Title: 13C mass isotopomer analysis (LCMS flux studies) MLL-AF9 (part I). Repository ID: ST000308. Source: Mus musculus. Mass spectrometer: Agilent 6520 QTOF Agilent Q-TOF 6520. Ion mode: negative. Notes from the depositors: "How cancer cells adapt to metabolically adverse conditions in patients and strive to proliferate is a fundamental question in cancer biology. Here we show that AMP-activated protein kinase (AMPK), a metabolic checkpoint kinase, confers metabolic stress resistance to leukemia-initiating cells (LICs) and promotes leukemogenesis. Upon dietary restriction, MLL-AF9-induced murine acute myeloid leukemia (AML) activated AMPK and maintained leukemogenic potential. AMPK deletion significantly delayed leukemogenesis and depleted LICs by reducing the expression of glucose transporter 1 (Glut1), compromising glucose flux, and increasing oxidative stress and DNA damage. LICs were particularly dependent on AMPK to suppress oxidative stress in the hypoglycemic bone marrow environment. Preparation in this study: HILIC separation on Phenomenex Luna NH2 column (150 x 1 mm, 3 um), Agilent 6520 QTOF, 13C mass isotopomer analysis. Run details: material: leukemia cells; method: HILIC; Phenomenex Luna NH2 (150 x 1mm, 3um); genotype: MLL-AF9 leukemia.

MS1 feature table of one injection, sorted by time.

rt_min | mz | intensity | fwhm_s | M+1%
2.48 | 844.621 | 2.3e3 | 17 | -
2.48 | 670.418 | 2.2e3 | 14 | 43
2.48 | 330.977 | 1.5e3 | 33 | -
2.48 | 729.561 | 1.4e3 | 8 | -
2.49 | 647.465 | 5.3e3 | 19 | 44
2.49 | 768.549 | 5.3e3 | 22 | 59
2.49 | 671.271 | 3.3e3 | 8 | -
2.49 | 489.278 | 3.0e3 | 7 | 40
2.49 | 766.528 | 1.6e3 | 11 | 52
2.49 | 642.427 | 1.4e3 | 6 | -
2.51 | 633.487 | 2.1e3 | 22 | -
2.51 | 674.484 | 1.6e3 | 20 | -
2.51 | 696.434 | 1.6e3 | 11 | -
2.51 | 572.378 | 1.6e3 | 6 | -
2.51 | 850.631 | 1.6e3 | 10 | -
2.51 | 723.480 | 1.5e3 | 26 | -
2.51 | 746.500 | 1.3e3 | 12 | -
2.51 | 265.041 | 1.2e3 | 8 | -
2.53 | 846.636 | 6.0e3 | 40 | -
2.53 | 473.281 | 4.1e3 | 7 | 38
2.53 | 263.043 | 2.9e3 | 8 | -
2.53 | 795.526 | 2.7e3 | 13 | -
2.53 | 377.270 | 2.1e3 | 4 | -
2.53 | 722.460 | 1.7e3 | 17 | -
2.53 | 631.497 | 1.6e3 | 18 | -
2.53 | 856.536 | 1.4e3 | 17 | -
2.54 | 653.300 | 4.3e3 | 8 | 38
2.54 | 349.239 | 4.1e3 | 8 | -
2.54 | 293.054 | 1.9e3 | 20 | -
2.54 | 363.254 | 1.8e3 | 7 | -
2.54 | 773.483 | 1.7e3 | 12 | -
2.54 | 552.274 | 1.5e3 | 6 | -
2.56 | 335.224 | 4.2e3 | 8 | -
2.56 | 531.300 | 2.0e3 | 7 | -
2.56 | 720.474 | 1.3e3 | 15 | 54
2.58 | 258.920 | 4.3e3 | 23 | -
2.58 | 351.220 | 4.1e3 | 7 | 28
2.58 | 772.489 | 3.3e3 | 18 | -
2.58 | 424.303 | 2.2e3 | 10 | -
2.58 | 439.271 | 1.5e3 | 6 | -
2.58 | 330.918 | 1.5e3 | 25 | -
2.58 | 818.599 | 1.5e3 | 7 | -
2.58 | 230.985 | 1.4e3 | 27 | -
2.59 | 659.567 | 4.6e3 | 8 | -
2.59 | 796.525 | 3.6e3 | 19 | 50
2.59 | 263.046 | 2.4e3 | 9 | -
2.59 | 820.572 | 2.1e3 | 17 | -
2.59 | 304.062 | 1.9e3 | 33 | -
2.59 | 411.107 | 1.7e3 | 18 | -
2.59 | 776.554 | 1.5e3 | 21 | -
2.59 | 469.282 | 1.5e3 | 6 | -
2.61 | 834.571 | 4.2e3 | 28 | -
2.61 | 425.258 | 3.7e3 | 5 | -
2.61 | 504.276 | 2.7e3 | 7 | -
2.61 | 172.957 | 2.4e3 | 52 | -
2.61 | 368.976 | 2.0e3 | 7 | -
2.61 | 232.924 | 1.5e3 | 25 | -
2.61 | 826.566 | 1.3e3 | 11 | -
2.63 | 775.458 | 5.7e3 | 7 | 47
2.63 | 323.193 | 3.8e3 | 6 | -
2.63 | 411.242 | 2.3e3 | 7 | -
2.63 | 825.579 | 2.2e3 | 23 | -
2.63 | 797.521 | 1.9e3 | 14 | -
2.63 | 466.158 | 1.8e3 | 10 | -
2.63 | 599.370 | 1.3e3 | 10 | -
2.63 | 882.549 | 1.3e3 | 17 | -
2.63 | 404.152 | 1.2e3 | 4 | -
2.64 | 708.483 | 2.1e3 | 25 | 54
2.64 | 485.277 | 1.6e3 | 11 | -
2.64 | 479.177 | 1.3e3 | 11 | -
2.66 | 302.065 | 5.5e3 | 31 | -
2.66 | 397.226 | 5.3e3 | 5 | 24
2.66 | 250.144 | 4.2e3 | 6 | -
2.66 | 441.243 | 3.3e3 | 5 | -
2.66 | 858.552 | 1.8e3 | 17 | -
2.66 | 345.090 | 1.5e3 | 10 | -
2.68 | 836.556 | 3.6e3 | 49 | -
2.68 | 734.496 | 2.9e3 | 14 | -
2.68 | 815.491 | 2.6e3 | 7 | -
2.68 | 522.320 | 1.6e3 | 6 | -
2.68 | 773.496 | 1.4e3 | 18 | -
2.69 | 837.548 | 2.7e3 | 18 | -
2.69 | 431.223 | 2.3e3 | 8 | -
2.69 | 816.504 | 1.4e3 | 9 | -
2.69 | 445.237 | 1.3e3 | 7 | -
2.69 | 494.315 | 1.3e3 | 7 | -
2.71 | 397.158 | 4.0e3 | 8 | -
2.71 | 786.523 | 3.8e3 | 48 | -
2.71 | 420.092 | 3.0e3 | 6 | -
2.71 | 686.436 | 2.9e3 | 12 | 46
2.71 | 727.457 | 2.3e3 | 5 | -
2.71 | 654.304 | 1.6e3 | 6 | -
2.71 | 249.973 | 1.5e3 | 20 | -
2.71 | 709.373 | 1.4e3 | 6 | -
2.73 | 403.192 | 4.4e3 | 8 | -
2.73 | 342.199 | 3.8e3 | 7 | -
2.73 | 509.217 | 2.7e3 | 8 | -
2.73 | 675.409 | 1.6e3 | 5 | -
2.73 | 858.559 | 1.4e3 | 7 | -
2.74 | 702.537 | 2.7e3 | 67 | -
